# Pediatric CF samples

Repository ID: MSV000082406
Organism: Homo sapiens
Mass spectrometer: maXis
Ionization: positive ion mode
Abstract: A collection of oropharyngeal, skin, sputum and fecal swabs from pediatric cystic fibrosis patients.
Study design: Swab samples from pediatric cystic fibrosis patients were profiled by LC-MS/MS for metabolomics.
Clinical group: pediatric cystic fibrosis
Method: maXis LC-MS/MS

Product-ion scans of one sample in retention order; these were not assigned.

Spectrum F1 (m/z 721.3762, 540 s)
87.0377 / 5
105.0691 / 5
133.0787 / 6
145.0947 / 6
169.0270 / 5
173.1122 / 8
195.0915 / 5
199.1343 / 12
203.1694 / 5
221.1398 / 5
251.1684 / 6
289.1710 / 5
327.2373 / 6
338.0595 / 5
343.2069 / 7
372.2668 / 5
385.0750 / 6
419.3536 / 5
441.1596 / 5
506.3093 / 5
533.3098 / 11
541.4323 / 6
551.3492 / 6
555.5019 / 5
665.2982 / 7
717.5703 / 5
719.4590 / 14
721.3759 / 100

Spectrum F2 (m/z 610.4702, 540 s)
83.0808 / 4
99.0745 / 4
109.0872 / 3
119.0825 / 5
133.0795 / 4
137.1287 / 9
189.1606 / 4
201.1640 / 5
213.1579 / 5
236.2399 / 5
245.1873 / 4
247.0567 / 4
269.1821 / 5
283.2656 / 4
291.1899 / 4
309.2764 / 10
327.2248 / 100
328.2220 / 18
329.2330 / 4
359.2682 / 4
395.3651 / 21
396.3658 / 4
413.3777 / 14
479.2588 / 21
507.2561 / 11
541.4515 / 5
553.2639 / 7
608.4563 / 7

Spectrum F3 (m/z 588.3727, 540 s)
165.0139 / 11
190.9936 / 16
209.0056 / 43
210.0065 / 6
227.0161 / 7
237.0006 / 100
238.0027 / 14
255.0116 / 73
256.0117 / 5
311.0724 / 11

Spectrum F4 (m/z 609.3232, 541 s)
137.0910 / 6
153.0154 / 8
167.1036 / 6
195.1349 / 6
233.0726 / 9
236.0998 / 7
267.0495 / 5
275.0505 / 6
309.2750 / 11
321.1256 / 7
327.2234 / 96
328.2303 / 17
329.2188 / 6
395.3692 / 17
396.3885 / 6
405.1820 / 5
413.3783 / 21
451.1841 / 9
479.2571 / 44
480.2285 / 7
480.2702 / 7
497.1949 / 7
507.2533 / 29
508.2516 / 6
553.2635 / 39
553.4286 / 5
607.3836 / 7
609.3216 / 100

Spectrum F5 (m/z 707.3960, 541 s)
97.0582 / 4
133.0445 / 5
133.0835 / 7
171.1029 / 5
177.1074 / 6
177.1659 / 5
183.2079 / 4
189.1073 / 4
195.1188 / 9
228.1240 / 4
229.1426 / 4
301.1050 / 4
337.1063 / 14
347.1662 / 4
365.1313 / 69
366.1057 / 4
366.1360 / 20
377.3178 / 8
401.3001 / 4
437.2273 / 4
482.3624 / 4
525.2823 / 4
649.3223 / 6
651.3358 / 7
704.4246 / 7
705.3865 / 44
705.4803 / 8
707.3954 / 100

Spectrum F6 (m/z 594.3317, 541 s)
113.0564 / 5
114.0580 / 5
137.0553 / 7
147.0569 / 6
185.1544 / 9
199.1308 / 5
217.1013 / 6
242.1361 / 5
297.2698 / 8
305.2405 / 6
309.1458 / 6
322.1614 / 5
365.3340 / 6
391.2079 / 11
419.2096 / 5
421.3571 / 7
437.2292 / 5
463.1875 / 15
481.2061 / 29
482.2162 / 7
537.2665 / 100
538.2643 / 26
539.2684 / 10
591.3110 / 11
591.3702 / 7
592.3899 / 9
592.4255 / 9
594.3324 / 70

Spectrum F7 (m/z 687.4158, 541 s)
89.0557 / 6
121.0950 / 7
144.1187 / 7
149.0544 / 5
163.0699 / 5
177.0856 / 5
223.1385 / 6
233.1887 / 5
291.1508 / 5
315.2866 / 6
323.0764 / 5
327.2173 / 6
327.2468 / 10
337.1040 / 10
350.0716 / 6
351.0707 / 10
351.2568 / 6
355.0606 / 9
387.2449 / 10
389.2652 / 6
390.2519 / 8
425.2233 / 5
462.2226 / 5
546.3661 / 6
685.3616 / 7
685.4254 / 15
685.4622 / 16
687.4211 / 100

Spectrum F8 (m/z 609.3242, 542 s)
95.0824 / 8
97.0981 / 8
143.0994 / 8
243.0092 / 9
256.1320 / 8
285.1100 / 8
308.0566 / 9
320.1424 / 8
325.1942 / 25
327.2278 / 49
328.2304 / 25
335.2384 / 9
338.0938 / 8
395.1299 / 8
395.3582 / 12
396.3712 / 8
405.1779 / 11
441.1332 / 22
479.2578 / 20
497.1968 / 24
499.2073 / 10
507.2557 / 26
553.2605 / 16
554.2633 / 23
569.2654 / 9
606.4116 / 10
607.5266 / 11
609.3216 / 100

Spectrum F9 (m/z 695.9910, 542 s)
115.0705 / 100
117.0878 / 34
137.1055 / 11
157.1203 / 26
166.1070 / 11
175.1281 / 27
176.1358 / 12
185.1084 / 13
215.1306 / 12
227.1272 / 15
231.1544 / 17
233.1704 / 32
291.2074 / 16
329.1966 / 12
337.0982 / 19
365.2604 / 18
367.0686 / 15
387.2350 / 15
415.2832 / 13
423.1243 / 12
445.2780 / 20
505.3323 / 11
509.4064 / 11
517.3547 / 13
677.4557 / 17
693.4008 / 27
693.4808 / 17
694.3747 / 15

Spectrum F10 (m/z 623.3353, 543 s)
133.0823 / 11
169.1184 / 8
229.1396 / 9
239.0872 / 12
265.1408 / 13
279.1517 / 9
280.1436 / 9
305.1520 / 8
309.1256 / 12
311.2092 / 13
311.2884 / 8
313.2332 / 29
319.0800 / 9
325.1959 / 8
337.1036 / 63
338.1076 / 27
357.1979 / 8
357.2570 / 12
365.1271 / 13
389.2482 / 9
479.3529 / 10
481.2455 / 8
521.2812 / 8
567.2789 / 9
621.3267 / 9
621.4048 / 99
621.5149 / 8
623.3381 / 100

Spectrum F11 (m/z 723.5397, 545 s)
117.0875 / 25
118.0890 / 12
175.1308 / 34
177.1148 / 11
186.1217 / 14
204.1481 / 10
215.1403 / 15
233.1717 / 44
234.1710 / 10
244.1597 / 11
271.1883 / 11
291.2116 / 22
291.7208 / 10
320.2343 / 11
337.1014 / 42
349.2608 / 12
359.2399 / 9
361.2672 / 10
365.1358 / 32
407.2856 / 19
447.3006 / 9
505.3234 / 12
621.3261 / 11
715.5152 / 10
720.4663 / 10
721.3744 / 100
721.4742 / 11
721.5101 / 9

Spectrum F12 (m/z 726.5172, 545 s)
115.0720 / 15
117.0869 / 39
157.0963 / 14
157.1195 / 29
159.1318 / 16
175.1299 / 100
176.1350 / 12
186.1250 / 18
215.1402 / 17
233.1719 / 79
234.1867 / 16
239.1487 / 13
291.2145 / 28
349.2582 / 18
365.1333 / 19
366.1452 / 20
371.2338 / 14
389.2508 / 13
390.2440 / 13
407.2983 / 18
415.2419 / 13
466.3422 / 22
505.3396 / 15
523.3774 / 15
679.4633 / 14
723.3823 / 34
723.4781 / 44
724.4748 / 19

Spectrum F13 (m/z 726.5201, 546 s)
99.0765 / 13
115.0713 / 10
117.0865 / 44
157.1003 / 15
175.1293 / 100
186.1213 / 24
215.1413 / 12
233.1711 / 61
244.1590 / 13
270.7029 / 10
273.1910 / 10
291.2109 / 18
292.2191 / 13
331.2243 / 11
337.1021 / 20
349.2547 / 21
389.2530 / 18
407.2974 / 10
425.3085 / 12
447.2885 / 24
465.3430 / 14
505.3342 / 26
561.3550 / 10
563.3774 / 12
679.4637 / 23
723.3862 / 19
723.4676 / 23
724.4745 / 15

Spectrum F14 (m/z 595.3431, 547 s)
84.0854 / 1
135.1137 / 1
151.1033 / 1
177.1623 / 1
199.1297 / 1
256.2668 / 1
257.0245 / 2
258.0290 / 1
259.0319 / 1
276.0373 / 1
297.2720 / 1
359.2369 / 1
381.1434 / 1
411.3308 / 1
437.2149 / 1
443.5019 / 1
465.2052 / 6
466.2173 / 1
483.2176 / 2
484.2240 / 1
493.2814 / 2
539.2808 / 18
540.2779 / 4
541.2846 / 1
593.3331 / 2
593.3997 / 1
593.5146 / 1
595.3434 / 100

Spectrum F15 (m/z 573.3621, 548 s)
139.0316 / 7
151.1075 / 3
165.0131 / 11
167.0306 / 10
171.0227 / 3
183.0229 / 8
193.0059 / 3
211.0210 / 20
239.0162 / 23
257.0264 / 100
258.0291 / 6
313.0893 / 3
337.0982 / 5
365.1350 / 4
365.1597 / 3
571.3325 / 4

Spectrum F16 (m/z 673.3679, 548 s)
108.0459 / 2
124.9938 / 2
149.0585 / 4
177.0238 / 3
195.0742 / 2
269.1319 / 2
277.0598 / 2
279.1501 / 2
293.0604 / 2
305.0991 / 2
337.0999 / 4
340.0302 / 2
365.1341 / 2
371.2374 / 2
395.1031 / 2
407.2022 / 47
408.2038 / 8
409.2065 / 3
487.1716 / 4
494.2551 / 2
499.2343 / 3
543.2252 / 3
599.2906 / 5
601.3851 / 2
617.2996 / 9
618.3085 / 5
657.4681 / 3
673.3669 / 100

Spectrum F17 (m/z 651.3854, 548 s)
195.1319 / 4
207.0044 / 12
232.9803 / 9
250.9911 / 5
260.9781 / 4
269.0041 / 3
278.9874 / 49
279.9948 / 4
296.9975 / 16
335.0511 / 10
337.1031 / 100
338.1046 / 16
353.0632 / 4
409.1241 / 4
410.1236 / 3
465.1823 / 5

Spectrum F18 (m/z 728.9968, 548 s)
99.0757 / 15
115.0697 / 10
117.0855 / 20
157.1155 / 14
175.1294 / 37
186.1214 / 32
215.1402 / 34
233.1742 / 19
244.1595 / 10
251.1843 / 14
291.2137 / 12
331.2056 / 20
365.1384 / 13
371.2383 / 11
389.2506 / 25
447.2920 / 25
448.2997 / 14
503.3139 / 11
505.3394 / 18
563.3730 / 13
565.3828 / 11
619.3997 / 10
621.4166 / 19
622.4180 / 13
679.4536 / 11
680.4488 / 12
726.4687 / 22
728.9971 / 100

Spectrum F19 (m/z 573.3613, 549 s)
165.0212 / 9
167.0269 / 8
167.0739 / 4
171.0235 / 34
183.0237 / 17
185.0543 / 4
189.1171 / 3
211.0219 / 23
215.0726 / 4
226.1420 / 4
227.0909 / 7
227.1715 / 4
239.0165 / 24
243.0102 / 14
256.9856 / 3
257.0257 / 100
258.0330 / 4
275.0443 / 8
313.0901 / 4
329.3015 / 4
337.1048 / 13
338.1039 / 4
365.1355 / 7
396.3724 / 5
539.4072 / 4
570.4178 / 4
571.3339 / 4
571.4004 / 5

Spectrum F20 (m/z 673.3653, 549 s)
115.0732 / 3
149.0569 / 2
151.0689 / 2
152.1537 / 2
203.0984 / 2
209.0922 / 2
251.1281 / 5
277.0631 / 5
279.1209 / 8
292.0405 / 2
305.0597 / 3
321.0267 / 3
351.1405 / 2
365.1317 / 3
379.1360 / 4
379.1990 / 4
395.1140 / 3
407.2037 / 37
408.1993 / 6
431.0977 / 3
435.1937 / 5
543.2292 / 7
599.2906 / 3
617.3120 / 12
618.3118 / 4
670.4643 / 3
671.4633 / 3
673.3678 / 100

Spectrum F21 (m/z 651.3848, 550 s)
207.0027 / 17
223.0938 / 3
232.9785 / 8
233.1486 / 3
233.9843 / 3
250.9908 / 11
260.9751 / 7
263.0626 / 5
278.9855 / 91
279.9974 / 4
280.9904 / 3
296.9968 / 25
335.0523 / 18
337.1015 / 100
337.1480 / 6
338.1041 / 21
339.1051 / 7
353.0603 / 9
409.1230 / 8
465.1946 / 4
493.2580 / 3
568.4213 / 4
591.3923 / 4
648.3907 / 3

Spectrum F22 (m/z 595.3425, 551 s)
99.0408 / 4
133.0893 / 3
147.1123 / 3
168.0299 / 3
181.1192 / 6
199.1296 / 6
230.2009 / 3
239.1769 / 3
246.1362 / 3
273.0719 / 3
298.7181 / 4
391.2166 / 5
407.3484 / 4
419.2031 / 8
437.2274 / 3
451.5419 / 3
463.1803 / 7
465.2032 / 5
481.1970 / 17
494.2803 / 4
537.2638 / 37
538.2644 / 14
539.2766 / 11
592.4174 / 5
593.2527 / 4
593.3262 / 100
593.4078 / 6
595.3444 / 86

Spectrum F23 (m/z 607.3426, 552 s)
105.0310 / 6
125.0702 / 7
141.0884 / 6
147.1118 / 6
153.1215 / 6
169.0209 / 6
183.1102 / 6
196.9997 / 6
199.1273 / 7
231.1209 / 8
239.1418 / 7
279.0955 / 8
283.1533 / 6
292.1564 / 6
319.1799 / 6
337.1091 / 7
347.1762 / 6
389.2949 / 6
451.1922 / 6
549.2263 / 6
549.2714 / 6
551.2766 / 12
552.3005 / 6
591.4383 / 6
604.4063 / 6
605.3192 / 24
605.4067 / 7
607.3463 / 100

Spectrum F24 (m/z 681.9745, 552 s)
87.0384 / 4
117.0860 / 11
157.1152 / 4
175.1280 / 5
177.1094 / 5
177.1372 / 4
183.1304 / 3
203.1277 / 5
215.0161 / 5
215.1722 / 5
233.0280 / 4
261.1708 / 4
271.0724 / 8
292.2387 / 3
305.0579 / 3
309.2787 / 7
337.1031 / 44
337.2206 / 3
345.1524 / 4
365.1344 / 56
366.1400 / 28
401.2165 / 6
493.3556 / 3
679.3994 / 100
680.4055 / 48
681.9697 / 7

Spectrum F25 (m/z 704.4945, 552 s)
139.1072 / 12
177.1043 / 9
195.1187 / 15
201.1081 / 9
209.1279 / 9
233.1712 / 14
235.0891 / 9
239.0203 / 8
286.8600 / 8
337.0963 / 8
365.1334 / 65
366.1448 / 10
369.0845 / 9
377.3212 / 35
426.1423 / 9
522.4578 / 10
540.4596 / 100
541.4610 / 32
542.4489 / 42
543.4343 / 20
554.8825 / 9
556.2903 / 8
621.4367 / 9
679.4520 / 9
701.4407 / 14
701.5031 / 20
702.4430 / 22
702.5182 / 21

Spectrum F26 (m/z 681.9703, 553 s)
115.0725 / 3
233.1682 / 4
309.1337 / 3
337.1023 / 23
338.1069 / 7
365.1339 / 57
366.1406 / 12
367.2406 / 3
401.2161 / 4
679.3997 / 100
680.4041 / 42

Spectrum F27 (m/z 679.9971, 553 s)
87.0409 / 5
105.0626 / 3
108.0822 / 4
115.0711 / 3
117.0867 / 7
159.1300 / 4
175.1319 / 5
177.1083 / 6
195.0958 / 3
203.1263 / 6
214.0413 / 3
229.0284 / 11
233.1714 / 6
271.1836 / 3
291.2199 / 7
309.2677 / 5
337.1025 / 60
337.1601 / 4
338.1066 / 11
349.0515 / 4
365.0949 / 7
365.1336 / 100
366.1347 / 20
437.2118 / 4
657.5062 / 3
677.3782 / 4
677.4625 / 3
677.5681 / 4

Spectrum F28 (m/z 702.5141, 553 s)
118.0883 / 9
157.1169 / 12
175.1284 / 21
233.1744 / 24
252.2012 / 10
271.2561 / 18
285.0965 / 10
313.0151 / 10
337.1011 / 23
365.1358 / 11
369.0824 / 24
377.3257 / 25
423.1182 / 11
425.1457 / 17
426.1450 / 15
497.2025 / 9
505.3167 / 10
509.2918 / 11
522.4548 / 17
524.4378 / 11
540.4619 / 100
541.4664 / 32
542.4351 / 34
543.4394 / 14
687.4526 / 11
699.3842 / 8
699.4875 / 17
700.5019 / 14

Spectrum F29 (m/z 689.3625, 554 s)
124.9948 / 8
137.0916 / 8
139.0720 / 8
167.1057 / 7
197.0006 / 7
215.1334 / 8
233.0232 / 10
240.0552 / 7
243.0253 / 8
267.1019 / 9
295.1529 / 8
303.2938 / 7
309.1076 / 8
309.2708 / 7
327.8233 / 7
337.0992 / 11
363.1075 / 7
393.2122 / 10
420.1693 / 8
441.2090 / 7
479.2624 / 33
497.2695 / 17
559.2223 / 9
563.3348 / 9
577.2897 / 7
687.4290 / 45
687.5045 / 22
689.3608 / 100

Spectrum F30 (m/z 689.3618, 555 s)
87.0386 / 7
177.1089 / 5
193.0830 / 5
197.0033 / 12
211.0586 / 5
215.0103 / 9
233.1714 / 6
257.1656 / 5
272.0694 / 7
300.1487 / 5
317.2033 / 5
319.0396 / 6
365.1318 / 6
424.1970 / 7
472.2557 / 5
479.2590 / 74
479.4509 / 5
480.2662 / 13
497.2735 / 28
498.2671 / 5
529.3633 / 5
633.2543 / 5
685.4332 / 9
685.5207 / 5
686.4709 / 14
687.4221 / 34
687.5073 / 16
689.3624 / 100

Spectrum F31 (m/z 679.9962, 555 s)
87.0415 / 5
117.0858 / 7
157.1191 / 4
159.1337 / 4
175.1288 / 7
183.2095 / 3
196.9983 / 3
206.1403 / 4
261.1631 / 4
279.1765 / 5
287.1840 / 3
288.9741 / 4
293.2078 / 3
327.1985 / 4
337.1019 / 55
338.1100 / 19
365.1328 / 100
366.1388 / 23
483.3567 / 3
677.3891 / 6
677.4587 / 4
678.3843 / 9
678.4747 / 3

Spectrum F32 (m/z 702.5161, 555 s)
99.1116 / 10
117.0867 / 22
129.0885 / 11
163.0751 / 11
175.1283 / 16
176.1311 / 14
186.1190 / 15
285.0827 / 11
349.0573 / 14
351.0702 / 12
351.1993 / 14
365.1343 / 16
369.0797 / 17
377.3318 / 22
380.2401 / 11
387.0838 / 18
387.2534 / 11
481.2091 / 11
522.4534 / 15
523.4711 / 10
540.4585 / 100
541.4629 / 43
542.4483 / 23
611.4097 / 11
685.5087 / 17
699.4772 / 18
699.5247 / 11
700.4498 / 14

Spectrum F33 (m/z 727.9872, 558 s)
101.0920 / 12
117.0887 / 24
157.1169 / 13
159.1324 / 16
163.0825 / 13
177.1089 / 10
185.1111 / 15
233.1714 / 14
244.1593 / 9
289.1978 / 22
295.2016 / 10
350.8950 / 13
363.2707 / 12
387.2355 / 22
426.0160 / 10
445.2825 / 15
455.2797 / 10
504.3444 / 10
505.3281 / 15
562.3615 / 9
621.4217 / 11
679.4720 / 13
680.4664 / 14
724.4714 / 23
724.9148 / 10
725.5034 / 31
726.0178 / 11
727.9955 / 100

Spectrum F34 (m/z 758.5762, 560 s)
117.0868 / 31
143.1050 / 45
157.1191 / 30
175.1266 / 40
191.1780 / 27
231.2057 / 32
243.2086 / 100
251.1817 / 26
260.2325 / 78
291.2101 / 38
389.2456 / 45
447.2892 / 74
459.3231 / 36
505.3401 / 52
543.5023 / 28
544.5245 / 27
560.5051 / 60
563.3741 / 57
564.3779 / 26
565.4177 / 25
679.4565 / 28
680.4650 / 60
723.5687 / 31
737.5077 / 53
755.4367 / 28
755.5643 / 45
756.4329 / 26
756.5690 / 27

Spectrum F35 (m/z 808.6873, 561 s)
133.0825 / 7
133.1261 / 7
150.0979 / 8
151.1096 / 7
165.0905 / 8
177.1079 / 6
199.1282 / 6
227.1292 / 6
259.2469 / 7
283.2589 / 100
284.2645 / 17
285.2590 / 7
320.2318 / 7
328.2961 / 6
337.0977 / 21
338.1043 / 7
339.7119 / 6
365.1451 / 12
398.2526 / 8
424.2787 / 7
459.3141 / 8
502.3170 / 7
505.3487 / 6
507.3862 / 6
537.8934 / 6
577.3705 / 10
595.3448 / 7
789.5510 / 6

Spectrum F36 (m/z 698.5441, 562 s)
115.0715 / 6
117.0841 / 6
118.0906 / 6
133.0822 / 7
165.0917 / 5
169.1163 / 6
175.1276 / 6
177.1119 / 6
213.1088 / 5
239.1534 / 8
257.1240 / 5
272.2715 / 8
311.2915 / 100
312.3004 / 23
321.0582 / 16
328.1178 / 5
367.0562 / 8
369.0822 / 6
377.1227 / 9
417.3796 / 6
451.2084 / 6
459.3189 / 14
460.3122 / 6
529.3635 / 6
565.4785 / 5
585.4197 / 5
678.4551 / 5
681.5237 / 7

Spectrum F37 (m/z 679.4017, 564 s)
99.0737 / 7
113.0902 / 7
119.0864 / 8
155.1041 / 7
173.0898 / 8
175.1053 / 7
227.1927 / 7
233.1960 / 7
311.2900 / 9
312.2518 / 7
321.0592 / 11
331.2251 / 7
337.1028 / 81
338.1084 / 18
365.1335 / 100
366.1357 / 25
419.2562 / 7
437.2941 / 7
539.2887 / 7
549.2706 / 9
596.4028 / 7
621.3300 / 12
622.3237 / 10
623.3299 / 11
624.3429 / 8
677.3781 / 53
677.4651 / 13
679.4001 / 98

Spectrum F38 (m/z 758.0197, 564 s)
115.0700 / 13
117.0861 / 25
157.0996 / 13
175.1285 / 29
186.1185 / 25
215.1427 / 14
233.1737 / 13
273.1860 / 13
302.2078 / 8
331.2174 / 10
389.2507 / 32
447.2906 / 28
503.3129 / 9
505.3313 / 25
506.3362 / 10
560.4965 / 14
563.3751 / 15
621.4120 / 15
622.4254 / 8
679.4568 / 13
680.4677 / 7
722.5461 / 9
737.4997 / 15
755.0333 / 10
755.4569 / 8
755.5432 / 21
756.0396 / 10
758.0212 / 100

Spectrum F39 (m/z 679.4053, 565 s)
109.0979 / 7
139.0733 / 6
140.0642 / 6
189.0870 / 6
227.1204 / 8
241.1740 / 8
261.1696 / 7
265.2547 / 5
275.1952 / 6
283.1494 / 7
311.2872 / 8
337.1026 / 56
365.1325 / 100
366.1361 / 28
412.3522 / 5
487.3387 / 5
489.3218 / 7
507.3546 / 5
519.2682 / 6
521.2766 / 6
522.5823 / 5
550.2593 / 6
612.4083 / 7
623.3367 / 13
634.3947 / 5
677.3934 / 20
677.4943 / 9
679.3998 / 94

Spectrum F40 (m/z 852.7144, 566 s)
133.0699 / 8
137.1262 / 9
140.0652 / 7
161.1273 / 8
177.1098 / 8
227.2300 / 8
245.1407 / 7
283.2610 / 100
284.2656 / 20
326.2049 / 8
337.1006 / 8
377.3194 / 9
422.3027 / 9
444.3324 / 8
491.4005 / 7
491.4377 / 8
503.3462 / 7
514.3519 / 10
524.3834 / 10
576.3644 / 7
654.3620 / 9
786.5313 / 7
800.1110 / 8
809.0132 / 9
849.4507 / 8
849.5634 / 8
849.6108 / 12
852.7227 / 19

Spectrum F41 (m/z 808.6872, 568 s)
107.0865 / 9
111.1141 / 7
117.0884 / 9
133.0919 / 11
149.0577 / 7
161.1213 / 15
165.0882 / 7
177.1070 / 15
183.2051 / 9
261.1048 / 8
265.1427 / 12
279.2481 / 7
283.2584 / 100
284.2685 / 13
365.1421 / 8
390.1871 / 9
419.3445 / 12
433.3044 / 8
443.3338 / 8
478.4152 / 7
607.5541 / 9
624.5540 / 7
793.4483 / 7
804.5649 / 9
805.5513 / 7
805.5975 / 16
806.5962 / 23
808.6971 / 23

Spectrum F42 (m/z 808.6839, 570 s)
87.0390 / 8
131.0875 / 7
141.1610 / 6
149.0571 / 10
207.1346 / 7
212.1668 / 7
225.1773 / 11
237.1638 / 6
238.0574 / 6
273.1841 / 7
279.2430 / 6
283.2593 / 100
284.2636 / 20
319.2245 / 8
327.2851 / 7
350.2782 / 8
351.1904 / 8
395.3606 / 6
519.3311 / 8
606.5410 / 7
645.5078 / 6
737.5119 / 7
783.5412 / 7
805.5881 / 8
806.3970 / 7
806.4445 / 7
806.6006 / 11
808.6755 / 13

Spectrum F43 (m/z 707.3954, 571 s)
117.0879 / 2
223.0174 / 1
224.0522 / 1
274.2201 / 1
294.9982 / 1
296.0041 / 2
297.0090 / 1
314.0237 / 2
315.0269 / 2
325.1960 / 1
333.0369 / 2
337.1007 / 2
365.1301 / 6
366.1361 / 2
521.1984 / 2
533.2712 / 2
577.2636 / 4
578.2556 / 2
595.2731 / 1
605.3271 / 1
607.3415 / 3
633.3262 / 1
651.3322 / 10
652.3400 / 6
704.9547 / 1
705.3730 / 2
705.4271 / 1
707.3942 / 100

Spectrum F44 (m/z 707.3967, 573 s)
101.0541 / 1
190.1261 / 1
251.0125 / 1
287.0338 / 1
295.0053 / 5
296.0135 / 2
302.1824 / 1
313.0964 / 1
315.0233 / 3
365.1350 / 6
366.1331 / 2
389.0896 / 2
477.2096 / 2
478.4716 / 1
505.2776 / 1
521.2023 / 2
577.2642 / 5
578.2610 / 1
595.2777 / 2
605.3234 / 2
607.3491 / 1
634.3512 / 1
649.3109 / 2
651.3297 / 11
652.3367 / 4
705.3861 / 3
705.4935 / 1
707.3956 / 100

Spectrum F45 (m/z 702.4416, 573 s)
133.0835 / 5
135.1170 / 3
159.1089 / 3
193.0136 / 4
221.0030 / 4
223.0214 / 25
248.9967 / 14
251.0146 / 7
267.0081 / 17
277.0007 / 7
292.9902 / 4
295.0053 / 100
296.0063 / 11
305.0621 / 4
311.0024 / 11
313.0152 / 57
314.0249 / 7
315.0253 / 5
323.0792 / 4
332.2561 / 3
333.0443 / 4
337.1007 / 4
351.0659 / 5
354.2455 / 3
369.0766 / 22
419.2008 / 4
425.1478 / 6
636.3902 / 4

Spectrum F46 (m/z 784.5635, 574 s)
115.0727 / 16
117.0874 / 100
157.1218 / 23
166.1257 / 17
175.1300 / 68
184.0704 / 16
186.1219 / 26
215.1448 / 22
233.1734 / 67
251.1786 / 17
273.1820 / 44
291.2138 / 37
302.2074 / 17
337.1092 / 15
349.2536 / 19
390.2536 / 13
407.2961 / 28
443.2766 / 16
447.2927 / 26
465.3376 / 16
474.3503 / 15
500.3778 / 14
505.3305 / 23
563.3785 / 19
621.4158 / 23
679.4625 / 17
781.5584 / 14
782.5958 / 22

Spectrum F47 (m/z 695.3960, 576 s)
177.1139 / 2
179.1836 / 3
205.1052 / 2
211.0159 / 3
283.2600 / 3
329.2372 / 3
345.1237 / 3
359.2340 / 2
361.1263 / 3
365.1357 / 3
379.3002 / 2
397.2169 / 8
399.2339 / 3
401.2886 / 4
405.2448 / 2
411.3539 / 3
521.2774 / 4
593.3365 / 11
594.3317 / 6
595.3331 / 4
621.3184 / 6
622.3282 / 3
623.3441 / 3
639.3372 / 6
692.4427 / 4
693.3834 / 3
693.4541 / 9
695.3976 / 100

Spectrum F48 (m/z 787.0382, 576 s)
117.0864 / 39
157.1185 / 18
175.1303 / 32
186.1199 / 31
233.1673 / 20
244.1640 / 20
251.1833 / 11
273.1833 / 23
291.2161 / 12
302.2034 / 14
309.2759 / 14
331.7311 / 12
389.2530 / 24
447.2889 / 29
477.3095 / 13
487.3176 / 13
503.3228 / 12
505.3358 / 29
506.3394 / 19
563.3673 / 17
621.4216 / 15
679.4490 / 18
737.5154 / 12
784.0618 / 22
784.5526 / 28
784.6188 / 10
785.0666 / 17
787.0399 / 100

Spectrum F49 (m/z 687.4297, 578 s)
179.0324 / 7
205.0108 / 5
207.0240 / 6
208.0273 / 6
211.0188 / 6
225.0348 / 17
229.0296 / 10
241.0329 / 4
248.9968 / 4
251.0183 / 9
255.0046 / 4
269.0264 / 6
276.9931 / 4
283.0064 / 7
284.0069 / 5
295.0083 / 18
297.0203 / 100
298.0306 / 8
301.0161 / 6
309.2717 / 6
313.0247 / 5
315.0333 / 78
316.0358 / 5
369.0810 / 5
371.0915 / 10
413.1451 / 5
685.5009 / 9
687.4203 / 5

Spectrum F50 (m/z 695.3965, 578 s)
105.0645 / 4
153.0879 / 3
153.1210 / 4
189.1064 / 6
256.0119 / 5
282.2758 / 4
299.1089 / 4
301.0138 / 7
337.0872 / 4
376.2845 / 4
379.3547 / 4
399.2336 / 10
407.2162 / 4
437.2502 / 5
447.1968 / 4
493.2723 / 4
507.3670 / 5
508.3672 / 5
521.2561 / 7
522.2723 / 5
565.2481 / 5
591.3763 / 4
593.3278 / 7
596.5920 / 4
621.3217 / 11
661.4562 / 4
693.4555 / 10
695.3937 / 100

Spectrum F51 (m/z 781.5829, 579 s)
99.0752 / 15
115.0731 / 22
117.0872 / 64
157.1184 / 29
175.1297 / 100
186.1208 / 39
206.1374 / 14
215.1432 / 28
233.1718 / 81
244.1647 / 29
273.1857 / 23
291.2126 / 54
302.2057 / 16
331.2122 / 15
349.2548 / 40
367.2668 / 18
389.2488 / 20
407.2961 / 19
425.3106 / 14
447.2904 / 26
465.3446 / 17
505.3374 / 24
563.3770 / 27
616.4662 / 14
621.4199 / 17
679.4642 / 26
737.5086 / 15
781.5842 / 19
